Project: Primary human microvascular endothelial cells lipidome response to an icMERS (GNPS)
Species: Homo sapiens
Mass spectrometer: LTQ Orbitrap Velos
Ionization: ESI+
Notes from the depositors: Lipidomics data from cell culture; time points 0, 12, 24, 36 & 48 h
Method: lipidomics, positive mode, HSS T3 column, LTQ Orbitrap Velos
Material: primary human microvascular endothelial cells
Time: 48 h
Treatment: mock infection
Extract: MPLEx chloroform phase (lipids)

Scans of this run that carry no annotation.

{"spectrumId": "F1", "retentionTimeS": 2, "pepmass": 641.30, "MZ": [129.8605,132.0369,171.9579,187.9536,192.8078,240.9553,267.1266,305.9710,328.2936,340.0153,437.0476,443.2766,471.9637,473.1308,474.2927,500.2971,503.7861,533.4673,535.7968,544.2120,571.3767,587.6254,623.1675,624.2560,625.1716], "intensity": [0.093,0.097,0.094,0.094,0.108,0.094,0.583,0.093,0.095,0.337,0.092,0.125,0.092,0.092,0.093,0.096,0.091,0.095,0.098,0.093,0.092,0.117,0.365,1.000,0.094]}

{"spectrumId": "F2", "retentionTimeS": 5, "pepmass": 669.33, "MZ": [150.9773,165.0539,181.1769,274.1198,277.1733,294.1789,295.2940,312.3468,339.2657,340.0213,367.0422,416.6615,420.9261,443.0855,484.4971,650.6904,652.2336,653.4830], "intensity": [0.026,0.021,0.033,0.024,0.078,0.025,0.604,0.027,0.031,0.191,0.021,0.022,0.021,0.021,0.038,0.072,1.000,0.020]}

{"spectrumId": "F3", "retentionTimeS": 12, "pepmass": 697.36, "MZ": [176.0261,192.9250,207.2590,277.0645,305.2812,322.6771,323.3516,333.3310,339.4109,340.0572,340.9650,360.9822,426.9565,432.1873,457.1377,512.4971,551.3437,553.2921,554.6353,559.9139,567.1391,636.3748,640.4442,669.8684,678.1902,679.5100,680.4417,687.6496], "intensity": [0.035,0.058,0.032,0.038,0.161,0.131,1.000,0.038,0.069,0.235,0.028,0.028,0.033,0.030,0.047,0.094,0.037,0.029,0.041,0.035,0.054,0.035,0.037,0.028,0.031,0.248,0.648,0.030]}

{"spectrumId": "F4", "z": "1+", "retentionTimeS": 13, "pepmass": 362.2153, "MZ": [92.8850,95.0269,97.0705,99.0155,100.8629,108.9177,110.9728,123.0446,128.0623,157.0856,179.9625,181.1540,189.0763,201.2332,209.0589,232.0141,263.1621,267.2245,274.9163,299.1190,300.9762,302.0907,316.9860,327.1365,342.7004,344.1190,345.0722,347.2779], "intensity": [0.086,0.145,0.159,0.136,0.122,0.118,0.139,0.128,0.101,0.213,0.129,0.088,0.089,0.100,0.124,0.346,0.102,0.085,0.095,0.258,0.091,0.103,0.479,0.096,0.134,0.245,1.000,0.095]}

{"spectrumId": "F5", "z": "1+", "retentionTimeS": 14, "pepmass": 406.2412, "MZ": [97.0778,98.9653,111.0022,113.0879,123.0048,156.9994,171.0517,187.1428,217.1091,219.1721,232.9919,255.1946,275.3349,276.1615,315.0382,321.0619,332.2212,336.2158,343.1379,346.2352,349.1193,360.4305,361.1352,362.4100,371.2483,388.2520,389.1761,391.3227], "intensity": [0.285,0.178,0.260,0.158,0.303,0.185,0.150,0.214,0.151,0.263,0.161,0.160,0.250,1.000,0.236,0.147,0.419,0.173,0.594,0.271,0.191,0.216,0.329,0.146,0.231,0.518,0.945,0.162]}

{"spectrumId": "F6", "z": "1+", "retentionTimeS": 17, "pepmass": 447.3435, "MZ": [83.0811,85.0626,99.0981,141.1389,149.0307,242.0958,256.1535,286.9611,289.1320,307.1841,317.2229,329.1853,336.9824,343.1573,344.1698,349.3723,363.2674,372.2558,384.3247,386.9981,388.4180,402.2369,403.3237,404.9332,411.7199,429.0794,430.2970,431.1553], "intensity": [0.034,0.233,0.252,0.881,0.069,0.031,0.031,0.033,1.000,0.375,0.032,0.027,0.031,0.036,0.029,0.027,0.033,0.027,0.042,0.050,0.045,0.076,0.057,0.047,0.046,0.098,0.115,0.161]}

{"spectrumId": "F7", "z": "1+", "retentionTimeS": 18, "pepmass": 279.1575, "MZ": [125.0322,144.9376,149.0191,167.0774,191.1019,203.9250,205.0746,219.1879,220.1211,221.1557,231.1334,233.2437,234.1274,235.2876,237.0999,237.9738,243.2957,244.2154,261.2275], "intensity": [0.021,0.023,0.172,0.025,0.031,0.026,1.000,0.029,0.027,0.026,0.023,0.030,0.023,0.036,0.043,0.023,0.049,0.028,0.289]}

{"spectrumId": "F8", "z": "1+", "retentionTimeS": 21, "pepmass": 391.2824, "MZ": [71.0599,112.0217,113.1108,123.0027,148.9899,152.9805,158.0182,166.9141,189.9605,193.0655,218.0611,260.9492,263.2206,278.2275,279.1303,304.7922,306.9343,326.9462,328.1641,329.2076,331.2991,345.2063,346.2300,347.0244,349.1619,356.0599,373.1642,374.0540], "intensity": [0.145,0.032,0.371,0.046,1.000,0.027,0.033,0.227,0.031,0.027,0.037,0.254,0.035,0.039,0.782,0.036,0.026,0.058,0.084,0.030,0.051,0.032,0.053,0.033,0.028,0.040,0.098,0.093]}

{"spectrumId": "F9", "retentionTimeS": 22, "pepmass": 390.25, "MZ": [107.1258,113.0799,125.0593,128.9982,137.1041,169.0922,171.0935,181.1537,187.0215,198.9646,219.1952,227.2118,260.2003,285.1534,291.2218,300.3534,306.1899,307.2090,309.2188,311.1517,327.0919,329.4088,330.1863,345.1668,346.0154,355.2424,372.2434,373.2998], "intensity": [0.058,0.057,0.074,0.069,0.067,0.091,0.057,0.072,0.061,0.079,0.063,0.060,0.274,0.070,0.092,0.057,0.095,0.074,0.179,0.060,0.597,0.081,0.275,1.000,0.068,0.078,0.309,0.272]}

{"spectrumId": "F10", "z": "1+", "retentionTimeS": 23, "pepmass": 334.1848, "MZ": [97.1068,101.0160,111.0776,113.0571,115.0624,123.1595,125.0909,141.1759,149.0845,151.1803,153.0883,157.1495,159.0477,163.0293,169.0889,171.0959,175.1393,196.2353,204.1150,213.0848,246.1503,260.2953,271.0856,278.1562,289.1304,292.0940,299.2849,317.3091], "intensity": [0.290,0.395,0.161,0.695,0.354,0.320,0.164,0.387,0.244,0.209,0.181,0.259,0.279,0.183,0.318,0.249,0.180,0.167,0.275,0.208,0.262,0.235,0.464,0.204,1.000,0.167,0.282,0.358]}

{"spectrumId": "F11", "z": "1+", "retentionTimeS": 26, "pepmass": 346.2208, "MZ": [93.0673,99.0290,111.0982,113.0956,127.0690,134.9763,157.1240,159.1834,165.1312,173.0694,183.2165,186.1936,199.0677,206.1012,216.1527,227.1747,241.2849,283.1021,284.2099,285.2846,286.1455,295.3649,301.1917,303.0039,311.2199,328.3265,329.1683,331.2669], "intensity": [0.092,0.097,0.064,0.208,0.242,0.125,0.124,0.083,0.064,0.144,0.117,0.065,0.137,0.097,0.125,0.115,0.154,0.274,0.074,0.108,0.078,0.067,0.562,0.108,0.067,0.632,1.000,0.146]}

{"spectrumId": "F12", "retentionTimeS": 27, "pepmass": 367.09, "MZ": [137.0764,226.1607,279.2770,293.2659,307.1063,308.9989,310.1173,320.8504,323.2700,331.2016,340.1219,349.2719], "intensity": [0.021,0.021,0.032,0.032,0.030,1.000,0.024,0.036,0.028,0.075,0.391,0.336]}

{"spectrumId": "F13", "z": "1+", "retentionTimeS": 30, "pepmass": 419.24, "MZ": [71.0936,109.9676,114.9811,127.1519,149.0744,177.1512,225.0071,230.9537,265.3336,271.1263,275.1120,276.0950,289.3346,299.1989,301.1165,303.0002,321.0219,345.3515,359.0327,360.3789,374.0936,374.8754,376.7677,382.7527,383.4739,401.1890,402.1488,405.0070], "intensity": [0.272,0.230,0.211,0.207,0.211,0.322,0.287,0.207,0.370,0.277,1.000,0.213,0.259,0.300,0.222,0.301,0.414,0.308,0.422,0.216,0.740,0.245,0.316,0.241,0.264,0.833,0.845,0.253]}

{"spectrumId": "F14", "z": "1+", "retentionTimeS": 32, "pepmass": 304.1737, "MZ": [111.0277,112.8601,117.1348,123.0935,127.1596,137.0719,139.0678,141.0650,143.0832,153.1012,157.1479,169.2126,179.0590,191.1568,192.1627,192.8649,211.1668,241.2070,243.2480,244.1905,250.1820,253.3027,259.1894,261.9530,268.0603,269.2277,286.2418,287.1287], "intensity": [0.118,0.060,0.045,0.042,0.083,0.068,0.065,0.101,0.069,0.162,0.066,0.077,0.050,0.054,0.060,0.044,0.123,0.136,0.084,0.075,0.059,0.060,0.115,0.055,0.058,0.175,0.296,1.000]}

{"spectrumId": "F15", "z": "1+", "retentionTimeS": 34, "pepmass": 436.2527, "MZ": [107.0264,109.0848,111.0345,115.1293,123.1526,140.9982,157.0687,187.1164,201.0587,232.1924,250.0053,267.1461,289.7441,295.1124,301.3030,306.0938,309.9725,350.9321,357.0246,362.2559,373.1474,379.1253,391.2289,401.1751,404.1765,418.1089,419.2104,425.8929], "intensity": [0.100,0.112,0.117,0.116,0.248,0.097,0.127,0.144,0.119,0.154,0.135,0.156,0.131,0.115,0.138,0.446,0.100,0.116,0.134,0.128,0.384,0.104,1.000,0.193,0.095,0.531,0.957,0.093]}

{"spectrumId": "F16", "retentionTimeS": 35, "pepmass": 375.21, "MZ": [111.0446,123.0879,136.8272,153.1718,169.0822,196.9618,212.0564,252.9891,261.1758,267.1803,270.2804,287.3366,293.1265,294.0975,300.9584,302.2518,311.3375,312.3116,314.7060,315.3688,317.1086,330.2610,331.2842,332.9978,339.3724,340.1311,357.1989,358.2263], "intensity": [0.134,0.146,0.132,0.138,0.121,0.186,0.233,0.136,0.137,0.199,0.338,0.120,0.923,0.115,0.231,0.289,0.165,0.376,0.115,0.134,0.148,0.479,0.275,0.173,0.148,0.179,0.984,1.000]}

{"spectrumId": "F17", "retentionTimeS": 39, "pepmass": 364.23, "MZ": [81.0489,109.0190,113.0276,123.0515,153.0684,169.0975,171.0538,178.0153,181.1882,203.0733,234.1886,235.2732,245.1755,251.1923,267.3153,285.1147,289.2909,301.2215,304.3068,308.3036,309.0513,313.1082,319.1554,321.0768,328.3671,329.2637,346.2238,347.1038], "intensity": [0.055,0.190,0.195,0.171,0.067,0.314,0.053,0.074,0.110,0.073,0.073,0.077,0.058,0.256,0.074,0.076,0.064,0.079,0.066,0.122,0.072,0.057,0.114,0.073,0.089,0.075,1.000,0.434]}

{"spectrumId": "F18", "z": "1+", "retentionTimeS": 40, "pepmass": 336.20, "MZ": [73.0843,93.1291,99.0507,101.1071,114.9348,125.0733,141.1537,157.0934,194.0948,197.2256,201.0699,203.2367,222.2187,231.2530,234.1204,236.2122,247.0631,249.2241,260.2074,260.8336,268.3237,273.1459,275.3468,276.3071,291.2383,301.1142,318.2652,319.2267], "intensity": [0.165,0.084,0.105,0.137,0.253,0.101,0.108,0.123,0.077,0.134,0.146,0.088,0.133,0.105,0.078,0.084,0.097,0.108,0.175,0.085,0.099,0.224,0.135,0.102,0.409,0.301,1.000,0.168]}

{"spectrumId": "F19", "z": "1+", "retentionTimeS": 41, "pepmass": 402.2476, "MZ": [136.9656,166.9505,183.1404,193.1234,211.0657,255.1432,258.9998,269.8315,271.2735,283.2479,300.0594,305.1073,326.2025,329.1464,337.1449,339.1640,340.1496,343.0912,345.0508,347.2069,358.1075,358.9999,366.4119,367.2187,369.1483,384.7246,385.3950,386.3300], "intensity": [0.151,0.187,0.165,0.176,0.210,0.198,0.178,0.206,0.162,0.352,0.158,0.176,0.151,0.182,0.163,0.167,0.319,0.418,0.196,0.286,0.393,0.245,0.218,0.352,0.154,0.306,1.000,0.800]}

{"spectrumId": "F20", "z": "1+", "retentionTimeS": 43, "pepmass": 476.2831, "MZ": [115.0381,127.1685,165.0449,171.0424,255.1631,267.2992,276.1383,281.0500,319.1285,323.1332,336.3782,347.3052,357.4402,374.2848,379.1853,403.0309,403.8915,414.0623,415.2309,417.0886,419.1070,432.2154,434.7876,441.1217,442.3730,458.8409,459.5599,460.4189], "intensity": [0.126,0.146,0.137,0.197,0.297,0.162,0.166,0.227,0.138,0.181,0.138,0.389,0.359,0.207,0.266,0.265,0.285,0.323,0.213,0.611,0.381,0.168,0.158,0.166,0.159,0.599,0.796,1.000]}

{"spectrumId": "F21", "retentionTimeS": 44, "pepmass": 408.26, "MZ": [97.1188,111.0922,113.0949,115.0788,121.1148,123.0486,141.1346,153.1644,157.1298,181.1384,211.2121,215.0132,232.0418,260.2491,276.2252,277.0988,278.2859,303.3220,305.3721,309.3283,319.1677,329.3028,345.3160,348.0891,363.2488,390.2844,391.2555,399.9168], "intensity": [0.160,0.100,0.138,0.127,0.079,0.184,0.095,0.096,0.092,0.087,0.094,0.105,0.075,0.084,0.103,0.116,0.150,0.078,0.103,0.077,0.077,0.093,0.159,0.078,0.324,1.000,0.299,0.129]}

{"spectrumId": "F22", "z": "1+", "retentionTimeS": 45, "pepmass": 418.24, "MZ": [99.1329,106.9398,113.0320,123.1295,125.1165,136.9111,153.0735,156.9532,169.0163,183.0661,215.2236,225.2725,227.1500,249.1177,281.2906,288.1969,299.0215,301.1830,315.2889,341.2946,355.1704,358.1448,362.0373,373.1320,374.0840,382.8066,399.9350,401.1482], "intensity": [0.082,0.067,0.057,0.087,0.050,0.061,0.080,0.094,0.133,0.062,0.049,0.053,0.051,0.066,0.064,0.185,0.057,0.050,0.085,0.085,0.345,0.058,0.050,0.359,0.076,0.236,0.207,1.000]}

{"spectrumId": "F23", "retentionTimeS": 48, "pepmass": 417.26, "MZ": [123.0426,133.1499,138.9224,178.1897,189.0592,203.1497,211.0183,225.2409,227.2675,253.1926,297.1937,313.1125,315.7763,319.0576,324.9030,353.8343,359.1329,361.2211,368.9525,370.7961,372.1581,373.1388,374.9284,380.9255,381.9802,383.2522,398.9922,400.1878], "intensity": [0.240,0.117,0.150,0.125,0.141,0.101,0.149,0.118,0.104,0.097,0.252,0.113,0.129,0.512,0.106,0.191,0.246,0.179,0.235,0.138,0.604,0.329,0.133,0.340,0.201,0.142,1.000,0.573]}

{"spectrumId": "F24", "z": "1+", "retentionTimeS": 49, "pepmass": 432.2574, "MZ": [127.1150,137.1740,149.0781,153.1935,189.2310,197.0638,275.2432,289.0384,297.2916,303.1928,313.2936,321.0591,322.8126,342.1505,345.0530,349.1945,370.3805,375.2845,376.0969,377.3626,387.3113,388.3474,389.1127,397.3384,398.3586,415.1843,416.2247,417.0199], "intensity": [0.224,0.098,0.129,0.089,0.081,0.088,0.359,0.355,0.172,0.131,0.093,0.274,0.126,0.125,0.132,0.156,0.208,0.127,0.151,0.125,0.172,0.183,0.234,0.118,0.247,0.693,1.000,0.169]}

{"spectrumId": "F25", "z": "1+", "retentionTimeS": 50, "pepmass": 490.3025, "MZ": [111.1368,171.1958,208.1638,286.7495,331.0763,342.0326,349.0796,369.7501,379.1243,386.2592,387.4411,389.1554,393.1234,401.3000,406.0834,410.2505,415.4401,417.2152,419.6699,428.3032,430.8596,433.3857,455.5547,456.3088,459.5496,473.2176,474.3277,480.0791], "intensity": [0.099,0.100,0.116,0.103,0.201,0.116,0.163,0.091,0.220,0.114,0.098,0.086,0.122,0.284,0.088,0.145,0.134,0.153,0.090,0.124,0.288,0.423,0.196,0.099,0.103,1.000,0.674,0.152]}

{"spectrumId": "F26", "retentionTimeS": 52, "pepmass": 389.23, "MZ": [137.1623,143.0350,148.9902,165.2108,180.1322,197.0785,213.0403,219.2026,226.0481,228.1700,242.9966,249.1557,262.9323,269.1801,286.2413,291.1796,307.1041,313.2936,326.3506,329.1006,331.1554,332.1526,343.2305,344.3101,347.2149,354.2514,371.1221,372.2045], "intensity": [0.208,0.293,0.176,0.146,0.154,0.265,0.138,0.139,0.181,0.183,0.328,0.146,0.184,0.278,0.290,0.340,0.213,0.351,0.331,0.535,0.287,0.137,0.507,0.727,0.317,0.243,0.815,1.000]}

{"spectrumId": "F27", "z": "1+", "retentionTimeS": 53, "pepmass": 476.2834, "MZ": [109.0640,113.1486,121.1597,139.1628,149.1702,199.0281,213.1510,215.2310,227.1206,246.1109,272.1386,341.3234,346.3133,357.1502,371.2650,395.3127,397.3478,401.1325,413.3040,415.0446,416.2809,419.1550,431.2273,433.0053,441.2868,457.9948,459.2821,460.2291], "intensity": [0.084,0.057,0.061,0.059,0.067,0.056,0.066,0.074,0.067,0.064,0.060,0.058,0.492,0.081,0.132,0.102,0.063,0.078,0.317,0.057,0.105,0.058,0.307,0.065,0.275,0.179,1.000,0.056]}

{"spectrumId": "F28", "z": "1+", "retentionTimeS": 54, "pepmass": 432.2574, "MZ": [97.0617,99.0914,113.1429,139.1384,157.0828,167.0285,169.1378,171.1332,185.2303,192.9809,213.2263,225.0786,302.2648,309.1514,321.0104,323.0847,328.3166,341.2466,353.1735,355.2097,365.2845,369.2156,373.1082,381.2135,387.2198,397.3841,415.1181,416.0258], "intensity": [0.062,0.040,0.094,0.042,0.082,0.065,0.048,0.042,0.042,0.044,0.043,0.050,0.092,0.058,0.046,0.058,0.040,0.086,0.039,0.042,0.041,0.271,0.039,0.055,0.189,0.092,1.000,0.044]}

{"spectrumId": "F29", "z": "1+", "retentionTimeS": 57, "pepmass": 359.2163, "MZ": [119.0104,127.0195,151.0973,169.0537,181.8723,197.9861,202.9071,214.2637,215.1188,217.0443,239.1366,250.8001,256.2268,257.2432,261.1782,271.0162,282.1262,298.9738,300.9323,308.6786,311.1900,313.2717,313.9006,315.0917,317.2185,327.2740,341.2031,342.0610], "intensity": [0.124,0.160,0.095,0.145,0.080,0.116,0.160,0.092,0.076,0.113,0.090,0.111,0.194,0.204,0.087,0.137,0.092,0.289,0.092,0.206,0.153,0.338,0.092,0.442,0.103,0.103,1.000,0.455]}

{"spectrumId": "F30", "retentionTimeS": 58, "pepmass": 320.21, "MZ": [90.9521,96.9662,101.1311,125.1401,141.1577,144.9744,157.1195,159.1467,162.9602,169.1993,177.2052,185.0989,195.1960,204.1719,207.1116,227.1191,228.2116,235.1402,241.1505,245.0583,257.1545,260.2066,275.0178,275.9907,278.9232,285.2648,302.1755,303.1620], "intensity": [0.049,0.187,0.043,0.057,0.044,0.037,0.115,0.055,0.058,0.049,0.049,0.052,0.046,0.035,0.060,0.038,0.038,0.045,0.073,0.043,0.135,0.060,0.075,0.033,0.048,0.119,0.199,1.000]}

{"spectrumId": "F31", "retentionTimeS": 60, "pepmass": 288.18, "MZ": [106.0856,149.1292,227.1989], "intensity": [1.000,0.040,0.299]}

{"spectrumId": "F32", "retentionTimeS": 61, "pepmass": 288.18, "MZ": [101.0236,106.1128,111.1086,113.0616,114.0994,117.0450,121.0307,123.0920,139.0571,145.0859,153.1658,156.1154,176.2219,183.1942,185.1944,187.2284,202.9526,211.0909,225.2482,226.2730,227.2558,228.2315,230.1928,243.2346,246.2824,247.1233,253.2810,271.2451], "intensity": [0.040,1.000,0.108,0.030,0.024,0.038,0.064,0.303,0.033,0.025,0.065,0.026,0.034,0.025,0.026,0.040,0.033,0.045,0.087,0.047,0.267,0.085,0.037,0.152,0.036,0.084,0.133,0.781]}

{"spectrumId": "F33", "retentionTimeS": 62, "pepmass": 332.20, "MZ": [97.1273,101.1148,111.0581,123.0879,125.0911,127.0562,157.1436,162.9973,169.1478,201.9789,213.2041,221.9213,223.1761,227.1012,237.1732,251.1102,253.1064,255.1420,258.2970,269.1670,272.2812,287.2299,289.1709,297.2251,304.2442,314.3460,315.2513,316.2372], "intensity": [0.051,0.045,0.036,0.046,0.030,0.074,0.073,0.042,0.138,0.071,0.043,0.032,0.060,0.073,0.030,0.064,0.082,0.047,0.058,0.056,0.035,0.293,0.047,0.092,0.046,0.118,1.000,0.034]}

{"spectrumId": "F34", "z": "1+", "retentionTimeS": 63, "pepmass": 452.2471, "MZ": [97.0996,99.0480,101.1262,113.0903,115.0853,155.0488,165.1589,170.0303,225.0506,231.2578,263.8846,267.1366,268.9688,322.2621,349.3699,355.0655,363.6920,367.2682,378.3065,392.3748,401.2763,407.1872,408.1472,409.2994,416.4241,434.3324,435.1891,442.7603], "intensity": [0.190,0.143,0.103,0.212,0.124,0.095,0.124,0.112,0.106,0.137,0.165,0.101,0.131,0.178,0.127,0.160,0.088,0.090,0.142,0.117,0.096,0.202,0.094,0.165,0.162,1.000,0.563,0.112]}

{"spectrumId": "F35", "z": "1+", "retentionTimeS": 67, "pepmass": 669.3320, "MZ": [154.9673,195.1528,209.9780,295.3127,323.1821,337.2846,339.9594,378.3035,408.2428,409.3231,451.2379,471.4131,482.6838,484.5076,525.1873,535.4582,539.1921,553.2925,567.3199,571.0848,583.1798,593.4044,613.5775,622.0399,632.9560,650.7160,652.2084,652.8657], "intensity": [0.071,0.032,0.037,0.737,0.076,0.063,0.332,0.067,0.034,0.070,0.038,0.037,0.039,0.065,0.035,0.035,0.063,0.090,0.090,0.064,0.068,0.035,0.085,0.044,0.080,0.096,1.000,0.037]}

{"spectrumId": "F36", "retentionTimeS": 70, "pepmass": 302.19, "MZ": [97.1149,98.9552,122.1540,137.0956,155.1292,157.1899,167.2057,169.1599,179.0686,183.0637,197.1658,201.0129,203.0778,213.2535,219.2346,225.0811,227.0093,239.0993,240.1474,242.2155,243.0925,251.2426,257.3091,258.9612,265.8503,267.2080,283.9267,285.1717], "intensity": [0.071,0.029,0.026,0.039,0.060,0.092,0.088,0.052,0.025,0.022,0.030,0.039,0.050,0.024,0.023,0.051,0.045,0.088,0.034,0.062,0.047,0.029,0.112,0.038,0.026,0.105,0.094,1.000]}

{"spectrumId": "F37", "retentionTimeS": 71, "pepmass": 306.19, "MZ": [111.0710,113.0658,128.9073,157.1949,165.1488,167.1705,169.1649,198.9945,207.7543,222.1210,225.0871,232.2259,239.1671,243.2079,245.8311,249.0256,253.2094,260.2778,261.3126,264.0205,265.3170,269.1274,270.2601,271.2289,288.1943,289.1776,289.8988,295.1150], "intensity": [0.289,0.378,0.202,0.132,0.303,0.268,0.263,0.150,0.108,0.148,0.127,0.201,0.141,0.487,0.160,0.133,0.155,0.160,0.125,0.207,0.179,0.166,0.119,0.223,0.737,1.000,0.139,0.138]}

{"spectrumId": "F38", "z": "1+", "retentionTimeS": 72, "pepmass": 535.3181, "MZ": [151.1760,256.0904,276.7710,281.2334,309.7636,328.3860,345.3134,348.9637,379.8079,389.3653,404.7392,405.3786,417.2411,431.4651,437.0911,454.1895,458.9942,460.2318,471.4492,472.4700,475.1293,490.5463,491.3656,500.3922,503.0423,517.3242,518.4420,519.2161], "intensity": [0.156,0.168,0.139,0.103,0.104,0.119,0.122,0.105,0.130,0.123,0.268,0.176,0.133,0.180,0.128,0.148,0.111,0.119,0.120,0.100,0.170,0.189,0.245,0.339,0.314,0.771,0.134,1.000]}

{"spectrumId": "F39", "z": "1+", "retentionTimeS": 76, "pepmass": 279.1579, "MZ": [123.0987,149.0186,167.0511,181.1486,205.0309,217.2183,219.1061,233.1196,251.1860,261.1134], "intensity": [0.038,0.158,0.026,0.035,1.000,0.020,0.024,0.046,0.038,0.185]}

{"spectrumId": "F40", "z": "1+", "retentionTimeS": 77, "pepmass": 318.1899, "MZ": [95.0944,97.0612,99.1099,101.1371,109.1306,111.1190,113.1074,115.1274,123.0901,125.1420,127.0710,139.0568,141.0509,143.1093,157.1206,169.0173,171.1663,183.2125,215.0416,220.2717,227.2020,243.1777,255.1168,259.0392,273.1460,273.9831,282.9052,301.0193], "intensity": [0.072,0.099,0.139,0.052,0.052,0.051,0.229,0.106,0.095,0.039,0.042,0.048,0.085,0.031,0.241,0.082,0.049,0.054,0.099,0.046,0.044,0.039,0.081,0.038,0.217,0.053,0.161,1.000]}

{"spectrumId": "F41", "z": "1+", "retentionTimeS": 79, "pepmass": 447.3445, "MZ": [83.0939,85.0552,99.0825,141.0718,149.1130,165.1617,205.1350,257.1591,286.9093,289.0919,290.0456,307.0694,317.2573,363.2270,373.4616,381.9202,384.3913,387.1422,389.2752,402.1864,403.0645,405.3016,412.0660,429.2261,430.1799,431.1741], "intensity": [0.022,0.225,0.199,0.940,0.082,0.024,0.026,0.020,0.028,1.000,0.022,0.304,0.020,0.033,0.021,0.027,0.059,0.042,0.031,0.035,0.041,0.022,0.023,0.113,0.171,0.156]}

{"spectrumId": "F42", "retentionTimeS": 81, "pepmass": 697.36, "MZ": [153.0475,225.1243,305.2328,306.0778,323.2725,323.9541,340.0087,363.3758,375.2703,446.3546,465.1973,476.3596,478.1563,512.5103,516.9727,577.0786,581.0867,589.2226,594.3243,598.9276,624.4236,633.4001,635.1276,637.9780,645.9531,659.2880,678.9337,680.2149], "intensity": [0.053,0.054,0.341,0.057,0.954,0.087,0.311,0.055,0.052,0.053,0.072,0.056,0.072,0.065,0.083,0.062,0.149,0.085,0.058,0.146,0.137,0.057,0.061,0.154,0.069,0.051,0.330,1.000]}

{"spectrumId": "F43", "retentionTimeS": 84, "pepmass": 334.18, "MZ": [101.0895,115.0722,123.1253,125.0682,127.0916,131.0426,136.9179,152.9689,156.9867,161.1474,168.1277,173.2079,178.2139,184.8464,192.0183,204.2043,215.1198,229.0502,232.0809,257.2475,259.2579,272.0979,289.1678,292.2111,296.2458,299.1283,316.3739,317.2755], "intensity": [0.457,0.488,0.121,0.121,0.284,0.219,0.207,0.246,0.253,0.114,0.167,0.129,0.226,0.150,0.122,0.164,0.255,0.125,0.288,0.134,0.132,0.161,0.708,0.136,0.111,0.419,0.749,1.000]}

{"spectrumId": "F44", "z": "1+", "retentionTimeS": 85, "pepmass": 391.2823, "MZ": [113.0978,148.9704,166.9543,169.0745,233.1462,260.2886,261.2086,275.2534,279.2206,289.0753,295.0891,303.1195,309.1924,310.2425,317.3139,319.2429,332.9861,345.2571,373.2700,374.2350], "intensity": [0.413,1.000,0.204,0.025,0.039,0.058,0.147,0.026,0.991,0.033,0.022,0.034,0.028,0.028,0.036,0.021,0.022,0.025,0.205,0.206]}

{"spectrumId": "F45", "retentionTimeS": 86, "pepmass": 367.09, "MZ": [97.1337,117.0905,123.1270,177.1288,181.2104,189.1902,191.2367,193.2343,235.2137,237.1148,241.2074,251.0340,268.7851,279.2057,293.2737,307.1617,309.0216,321.3152,331.2498,332.7126,335.1771,340.0558,349.3987,350.3004], "intensity": [0.045,0.021,0.048,0.025,0.027,0.025,0.033,0.042,0.020,0.025,0.020,0.052,0.044,0.025,0.026,0.044,1.000,0.034,0.047,0.044,0.023,0.343,0.293,0.066]}

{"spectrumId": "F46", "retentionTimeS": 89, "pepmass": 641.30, "MZ": [249.1333,264.3174,282.8734,311.3166,339.9883,341.0312,385.3011,434.7216,438.2711,441.4397,455.1852,511.3259,525.0107,543.0643,553.6220,556.6558,580.7545,581.9702,583.5206,597.1039,598.1044,605.8837,606.8566,614.2894,623.0308,623.7175,624.4060,633.0497], "intensity": [0.110,0.091,0.074,0.061,0.178,0.057,0.078,0.052,0.059,0.055,0.048,0.104,0.091,0.056,0.046,0.074,0.063,0.095,0.103,0.201,0.088,0.062,0.092,0.065,0.278,0.186,1.000,0.068]}

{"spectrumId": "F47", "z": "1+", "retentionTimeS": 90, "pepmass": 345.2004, "MZ": [91.1148,95.0909,113.1397,123.1357,141.0978,157.1064,188.2152,193.1594,201.2072,216.2654,228.2526,250.2556,258.0186,261.2857,265.2822,269.1033,271.3174,274.1400,283.1477,286.1861,287.1801,295.3233,301.2912,302.3273,304.3275,311.0060,328.3288,329.2277], "intensity": [0.053,0.042,0.106,0.043,0.065,0.045,0.062,0.054,0.046,0.162,0.098,0.097,0.062,0.067,0.056,0.062,0.082,0.056,0.344,0.049,0.057,0.118,0.500,0.127,0.096,0.084,0.344,1.000]}

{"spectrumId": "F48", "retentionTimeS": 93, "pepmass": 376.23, "MZ": [95.0284,98.1278,99.0879,111.0941,115.0929,123.0748,127.1544,157.1482,169.1721,183.0506,185.2075,186.1851,209.0921,213.1665,215.1685,219.2728,220.1861,246.1788,283.3204,295.1064,297.0384,307.3181,313.1163,314.9517,331.1992,341.2967,358.2050,359.2769], "intensity": [0.047,0.050,0.212,0.070,0.047,0.102,0.071,0.141,0.051,0.046,0.079,0.053,0.063,0.069,0.042,0.040,0.047,0.138,0.055,0.045,0.059,0.040,0.193,0.045,0.271,0.266,0.213,1.000]}

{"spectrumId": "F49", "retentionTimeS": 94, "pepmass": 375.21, "MZ": [155.1242,179.1402,207.1767,211.2531,217.0504,237.2874,245.0614,248.2061,259.2553,263.1778,267.1758,270.3375,271.1789,275.1081,289.1493,292.2798,293.2888,312.3163,313.1830,316.9047,318.8173,329.2980,330.2834,331.0928,339.3875,357.2609,358.1969,359.2668], "intensity": [0.146,0.231,0.135,0.260,0.141,0.095,0.191,0.104,0.154,0.092,0.162,0.225,0.251,0.149,0.104,0.138,0.133,0.315,0.286,0.132,0.150,0.107,0.486,0.125,0.285,0.943,1.000,0.134]}

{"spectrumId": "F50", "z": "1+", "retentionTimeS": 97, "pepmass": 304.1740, "MZ": [68.9916,101.1198,111.0523,115.1249,127.1076,139.1511,159.1893,169.1654,183.2309,185.1913,187.0994,191.1442,219.0945,227.2089,229.1412,230.2763,241.2031,243.2061,244.0815,248.2870,250.2455,259.1588,259.9903,262.9303,269.0061,286.2856,287.1263,287.7307], "intensity": [0.039,0.053,0.047,0.067,0.029,0.065,0.058,0.074,0.106,0.060,0.106,0.060,0.031,0.041,0.092,0.036,0.098,0.062,0.065,0.036,0.052,0.134,0.029,0.060,0.154,0.219,1.000,0.067]}

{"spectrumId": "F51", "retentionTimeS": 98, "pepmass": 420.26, "MZ": [95.0927,97.0372,99.0319,123.1478,127.1600,151.0468,153.0101,157.1453,169.1081,171.0887,208.1766,225.1730,230.1755,243.2328,271.1687,273.0328,290.2589,329.1850,332.1258,339.3283,346.2820,357.1359,361.0677,375.2009,376.9146,385.2566,402.2642,403.2558], "intensity": [0.183,0.305,0.340,0.112,0.110,0.163,0.132,0.115,0.169,0.112,0.115,0.118,0.126,0.132,0.145,0.118,0.289,0.139,0.129,0.131,0.309,0.511,0.118,0.197,0.151,0.340,0.439,1.000]}
